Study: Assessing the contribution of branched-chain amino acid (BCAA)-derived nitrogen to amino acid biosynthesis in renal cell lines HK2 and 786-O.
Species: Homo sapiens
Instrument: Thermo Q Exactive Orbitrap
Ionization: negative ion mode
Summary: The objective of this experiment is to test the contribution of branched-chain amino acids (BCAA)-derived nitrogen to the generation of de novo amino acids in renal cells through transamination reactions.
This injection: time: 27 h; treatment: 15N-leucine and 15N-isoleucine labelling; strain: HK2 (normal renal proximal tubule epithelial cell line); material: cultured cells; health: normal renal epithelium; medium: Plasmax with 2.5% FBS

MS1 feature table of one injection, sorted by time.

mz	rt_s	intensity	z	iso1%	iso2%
155.071	666	1.0e5	-	-	-
306.992	666	8.4e4	-	-	-
296.037	666	5.9e4	-	-	-
154.947	667	7.2e5	-	-	-
320.010	667	1.5e5	-	-	-
132.043	667	1.1e5	-	-	-
146.039	667	8.8e4	-	-	-
474.145	667	8.3e4	-	-	-
128.035	668	9.2e5	-	-	-
121.029	668	8.2e5	-	-	-
235.953	668	4.3e5	-	-	-
217.007	668	2.0e5	-	-	-
404.104	668	1.6e5	-	-	-
348.053	668	6.8e4	-	-	-
218.004	668	6.5e4	-	-	-
258.920	668	6.2e4	-	-	-
247.093	668	6.1e4	-	-	-
88.004	668	5.7e4	-	-	-
154.027	669	4.5e5	-	-	-
343.090	669	1.4e5	-	-	-
231.023	669	7.2e4	-	-	-
140.978	669	7.2e4	-	-	-
262.144	671	9.9e4	-	-	-
266.040	671	8.3e4	-	-	-
341.108	671	8.3e4	-	-	-
337.077	671	7.9e4	-	-	-
387.969	671	5.7e4	-	-	-
116.928	672	7.2e5	-	-	-
168.043	672	2.2e5	-	-	-
94.993	672	1.4e5	-	-	-
143.915	672	1.2e5	-	-	-
281.150	672	1.2e5	-	-	-
78.919	672	1.1e5	-	-	-
154.036	672	1.0e5	-	-	-
103.999	673	5.6e5	-	-	-
76.970	673	3.8e5	-	-	-
122.985	673	3.6e5	-	-	-
133.014	673	1.0e5	-	-	-
137.035	673	6.5e4	-	-	-
154.062	674	4.4e5	-	-	-
125.900	674	3.7e5	-	-	-
169.098	674	3.5e5	1	14	-
118.051	674	2.5e5	-	-	-
278.000	674	2.1e5	-	-	-
228.064	674	2.0e5	-	-	-
238.127	674	2.0e5	-	-	-
449.106	674	8.2e4	-	-	-
104.035	676	8.6e5	-	-	-
121.029	676	8.0e5	-	-	-
152.011	676	3.8e5	-	-	-
226.048	676	1.7e5	-	-	-
95.962	676	1.5e5	-	-	-
180.951	676	1.3e5	-	-	-
280.035	676	8.6e4	-	-	-
242.079	676	7.8e4	-	-	-
142.050	676	7.8e4	-	-	-
322.036	676	7.1e4	-	-	-
427.124	676	7.1e4	-	-	-
131.035	676	6.7e4	-	-	-
307.114	676	6.2e4	-	-	-
96.977	677	4.1e5	-	-	-
78.959	677	4.0e5	-	-	-
293.175	677	3.7e5	1	23	-
164.035	677	2.5e5	-	-	-
99.008	677	7.3e4	-	-	-
130.087	677	6.6e4	-	-	-
116.928	678	8.6e5	-	-	-
334.125	678	5.7e5	1	14	-
96.985	678	1.0e5	-	-	-
136.962	678	6.1e4	-	-	-
244.033	678	6.0e4	-	-	-
123.902	680	8.6e5	-	-	-
144.975	680	4.3e5	-	-	-
146.965	680	3.2e5	-	-	-
103.003	680	1.7e5	-	-	-
229.082	680	1.1e5	-	-	-
219.166	681	7.5e4	-	-	-
172.949	681	5.6e4	-	-	-
171.006	682	1.0e6	-	-	-
173.957	682	7.1e5	1	14	4
195.050	682	3.6e5	-	-	-
94.993	682	1.4e5	-	-	-
253.049	682	1.3e5	-	-	-
310.901	682	1.1e5	-	-	-
234.921	682	1.1e5	-	-	-
94.977	682	7.8e4	-	-	-
328.878	682	6.4e4	-	-	-
232.924	683	1.0e6	-	-	-
193.035	683	8.1e5	1	6	-
96.977	683	3.7e5	-	-	-
103.040	683	1.8e5	-	-	-
233.924	683	1.6e5	-	-	-
155.946	683	1.4e5	1	19	-
170.082	683	9.9e4	-	-	-
300.048	683	9.2e4	-	-	-
292.891	683	6.5e4	-	-	-
174.954	685	4.5e5	-	-	-
134.047	685	4.4e5	1	9	-
313.930	685	2.3e5	-	-	-
162.960	685	1.8e5	-	-	-
